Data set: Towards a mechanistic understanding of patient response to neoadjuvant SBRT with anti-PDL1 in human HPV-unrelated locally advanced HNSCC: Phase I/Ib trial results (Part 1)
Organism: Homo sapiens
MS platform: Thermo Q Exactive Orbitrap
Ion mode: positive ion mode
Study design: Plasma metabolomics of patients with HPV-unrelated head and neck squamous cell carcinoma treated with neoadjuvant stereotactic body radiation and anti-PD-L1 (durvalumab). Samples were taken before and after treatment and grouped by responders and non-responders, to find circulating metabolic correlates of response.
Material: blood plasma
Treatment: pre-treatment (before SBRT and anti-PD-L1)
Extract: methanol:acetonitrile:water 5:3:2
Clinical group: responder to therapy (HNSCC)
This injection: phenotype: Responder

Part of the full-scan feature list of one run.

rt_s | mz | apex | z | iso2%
22 | 233.982 | 2.7e4 | - | -
22 | 730.244 | 2.1e4 | - | -
23 | 357.066 | 3.9e4 | - | -
23 | 130.159 | 3.3e4 | - | -
23 | 227.022 | 3.0e4 | - | -
23 | 156.077 | 2.9e4 | - | -
23 | 429.088 | 2.6e4 | - | -
24 | 129.091 | 2.9e4 | - | -
25 | 69.071 | 2.7e4 | - | -
25 | 98.985 | 2.5e4 | - | -
25 | 85.040 | 3.1e4 | - | -
25 | 301.141 | 3.0e4 | - | -
25 | 157.049 | 2.9e4 | - | -
25 | 150.077 | 2.5e4 | - | -
25 | 117.074 | 2.2e4 | - | -
26 | 100.113 | 3.2e4 | - | -
26 | 128.082 | 3.1e4 | - | -
26 | 155.993 | 2.6e4 | - | -
27 | 100.012 | 3.0e4 | - | -
27 | 75.045 | 2.5e4 | - | -
27 | 436.165 | 3.9e4 | - | -
27 | 595.135 | 3.1e4 | - | -
27 | 204.123 | 2.9e4 | - | -
27 | 232.980 | 2.5e4 | - | -
28 | 189.959 | 1.2e5 | - | -
28 | 135.003 | 1.1e5 | - | -
28 | 146.117 | 9.2e4 | - | -
28 | 94.066 | 3.5e4 | - | -
28 | 332.206 | 3.4e4 | - | -
28 | 658.224 | 3.1e4 | - | -
28 | 150.091 | 2.9e4 | - | -
28 | 537.166 | 2.7e4 | - | -
28 | 211.133 | 2.6e4 | - | -
28 | 215.164 | 2.6e4 | - | -
28 | 97.515 | 2.3e4 | - | -
28 | 150.055 | 2.7e4 | - | -
28 | 190.107 | 2.6e4 | - | -
28 | 163.112 | 2.3e4 | - | -
29 | 126.046 | 2.8e4 | - | -
29 | 109.076 | 2.9e4 | - | -
29 | 127.967 | 2.3e4 | - | -
29 | 193.122 | 2.2e4 | - | -
29 | 125.023 | 2.1e4 | - | -
30 | 140.996 | 3.2e4 | - | -
30 | 112.062 | 2.4e4 | - | -
31 | 162.967 | 3.1e4 | - | -
31 | 200.991 | 3.0e4 | - | -
31 | 197.117 | 2.9e4 | - | -
31 | 90.977 | 2.7e4 | - | -
31 | 333.118 | 2.6e4 | - | -
31 | 181.988 | 3.8e4 | - | -
31 | 241.179 | 3.7e4 | - | -
31 | 109.023 | 3.6e4 | - | -
31 | 171.065 | 2.6e4 | - | -
31 | 632.190 | 2.6e4 | - | -
31 | 139.963 | 2.6e4 | - | -
33 | 299.970 | 2.6e5 | - | -
33 | 216.018 | 2.4e5 | - | -
33 | 214.917 | 2.0e5 | - | -
33 | 174.991 | 1.7e5 | - | -
33 | 156.984 | 1.3e5 | - | -
33 | 186.018 | 1.2e5 | - | -
33 | 177.007 | 1.2e5 | - | -
33 | 211.039 | 1.2e5 | - | -
33 | 188.023 | 1.1e5 | - | -
33 | 163.002 | 1.0e5 | - | -
33 | 144.992 | 9.2e4 | - | -
33 | 226.050 | 5.6e4 | - | -
33 | 182.033 | 2.5e5 | - | -
33 | 283.992 | 2.4e5 | - | -
33 | 195.061 | 1.7e5 | - | -
33 | 260.976 | 1.7e5 | - | -
33 | 266.016 | 1.7e5 | - | -
33 | 198.940 | 1.6e5 | - | -
33 | 270.964 | 1.6e5 | - | -
33 | 369.924 | 1.5e5 | - | -
33 | 143.004 | 1.5e5 | - | -
33 | 159.014 | 1.5e5 | - | -
33 | 193.002 | 1.5e5 | - | -
33 | 115.029 | 1.4e5 | - | -
33 | 282.990 | 1.3e5 | - | -
33 | 177.051 | 1.3e5 | - | -
33 | 184.030 | 1.2e5 | - | -
33 | 325.019 | 1.2e5 | - | -
33 | 117.991 | 1.2e5 | - | -
33 | 247.948 | 1.2e5 | - | -
33 | 107.040 | 1.2e5 | - | -
33 | 161.029 | 1.1e5 | - | -
33 | 147.516 | 1.1e5 | - | -
33 | 161.014 | 1.1e5 | - | -
33 | 170.012 | 1.0e5 | - | -
33 | 268.015 | 9.9e4 | - | -
33 | 155.013 | 8.9e4 | - | -
33 | 136.001 | 8.7e4 | - | -
33 | 180.062 | 8.6e4 | - | -
33 | 225.986 | 7.8e4 | - | -
33 | 147.025 | 7.7e4 | - | -
33 | 231.971 | 7.3e4 | - | -
33 | 170.030 | 7.2e4 | - | -
33 | 231.035 | 6.8e4 | - | -
33 | 133.968 | 6.1e4 | - | -
33 | 148.027 | 2.6e5 | - | -
33 | 159.017 | 2.2e5 | - | -
33 | 99.045 | 2.0e5 | - | -
33 | 170.041 | 1.4e5 | - | -
33 | 177.024 | 1.4e5 | - | -
33 | 254.986 | 9.9e4 | - | -
33 | 118.548 | 9.9e4 | - | -
33 | 172.045 | 9.5e4 | - | -
33 | 309.041 | 7.4e4 | - | -
33 | 263.009 | 7.2e4 | - | -
33 | 210.072 | 6.2e4 | - | -
34 | 218.984 | 9.4e4 | - | -
34 | 244.946 | 7.3e4 | - | -
34 | 180.996 | 2.3e5 | - | -
34 | 142.035 | 1.6e5 | - | -
34 | 222.022 | 1.4e5 | - | -
34 | 165.051 | 2.7e5 | - | -
34 | 105.004 | 2.5e5 | - | -
34 | 215.088 | 2.3e5 | - | -
34 | 243.997 | 2.2e5 | - | -
34 | 267.013 | 1.9e5 | - | -
34 | 86.993 | 1.9e5 | - | -
34 | 223.989 | 1.8e5 | - | -
34 | 80.949 | 1.8e5 | - | -
34 | 237.069 | 1.7e5 | - | -
34 | 223.054 | 1.5e5 | - | -
34 | 238.000 | 1.1e5 | - | -
34 | 196.973 | 1.0e5 | - | -
34 | 197.040 | 9.0e4 | - | -
35 | 177.996 | 2.4e5 | - | -
35 | 291.976 | 2.1e5 | - | -
35 | 268.960 | 2.1e5 | - | -
35 | 386.924 | 2.1e5 | - | -
35 | 202.227 | 2.1e5 | - | -
35 | 231.065 | 1.7e5 | - | -
35 | 68.983 | 1.7e5 | - | -
35 | 84.038 | 1.5e5 | - | -
35 | 241.964 | 1.4e5 | - | -
35 | 310.953 | 1.3e5 | - | -
35 | 606.864 | 2.9e5 | - | -
35 | 234.961 | 2.6e5 | - | -
35 | 71.530 | 2.3e5 | - | -
35 | 674.850 | 2.2e5 | - | -
35 | 544.893 | 2.2e5 | - | -
35 | 332.948 | 2.2e5 | - | -
35 | 129.139 | 2.1e5 | - | -
35 | 651.121 | 2.0e5 | - | -
35 | 650.124 | 1.9e5 | - | -
35 | 264.961 | 1.7e5 | - | -
35 | 369.924 | 1.7e5 | - | -
35 | 96.535 | 1.5e5 | - | -
35 | 80.035 | 1.4e5 | - | -
35 | 396.885 | 1.3e5 | - | -
35 | 101.053 | 1.2e5 | - | -
35 | 468.922 | 1.2e5 | - | -
35 | 217.049 | 9.1e4 | - | -
35 | 400.935 | 8.0e4 | - | -
35 | 147.990 | 2.7e5 | - | -
35 | 109.042 | 2.5e5 | - | -
35 | 82.020 | 2.4e5 | - | -
35 | 758.813 | 2.3e5 | - | -
35 | 72.010 | 2.3e5 | - | -
35 | 464.873 | 2.2e5 | - | -
35 | 189.052 | 2.0e5 | - | -
35 | 97.534 | 1.9e5 | - | -
35 | 213.018 | 1.4e5 | - | -
35 | 126.537 | 1.4e5 | - | -
35 | 253.047 | 1.3e5 | - | -
35 | 158.012 | 1.3e5 | - | -
35 | 181.028 | 1.2e5 | - | -
35 | 239.031 | 1.1e5 | - | -
35 | 157.028 | 8.4e4 | - | -
36 | 638.814 | 2.9e5 | - | -
36 | 774.789 | 2.4e5 | - | -
36 | 322.867 | 2.4e5 | - | -
36 | 101.528 | 2.3e5 | - | -
36 | 113.036 | 2.1e5 | - | -
36 | 67.511 | 2.0e5 | - | -
36 | 842.774 | 1.9e5 | - | -
36 | 826.800 | 1.8e5 | - | -
36 | 140.002 | 1.8e5 | - | -
36 | 261.961 | 1.8e5 | - | -
36 | 300.915 | 1.7e5 | - | -
36 | 113.529 | 1.6e5 | - | -
36 | 168.921 | 1.5e5 | - | -
36 | 540.805 | 1.2e5 | - | -
36 | 168.010 | 1.0e5 | - | -
36 | 796.780 | 2.8e5 | - | -
36 | 764.831 | 2.8e5 | - | -
36 | 336.843 | 2.5e5 | - | -
36 | 932.754 | 2.4e5 | - | -
36 | 916.781 | 2.3e5 | - | -
36 | 252.882 | 2.2e5 | - | -
36 | 485.112 | 2.2e5 | - | -
36 | 832.819 | 2.1e5 | - | -
36 | 744.767 | 2.1e5 | - | -
36 | 472.818 | 1.9e5 | - | -
36 | 633.149 | 1.6e5 | - | -
36 | 245.048 | 1.4e5 | - | -
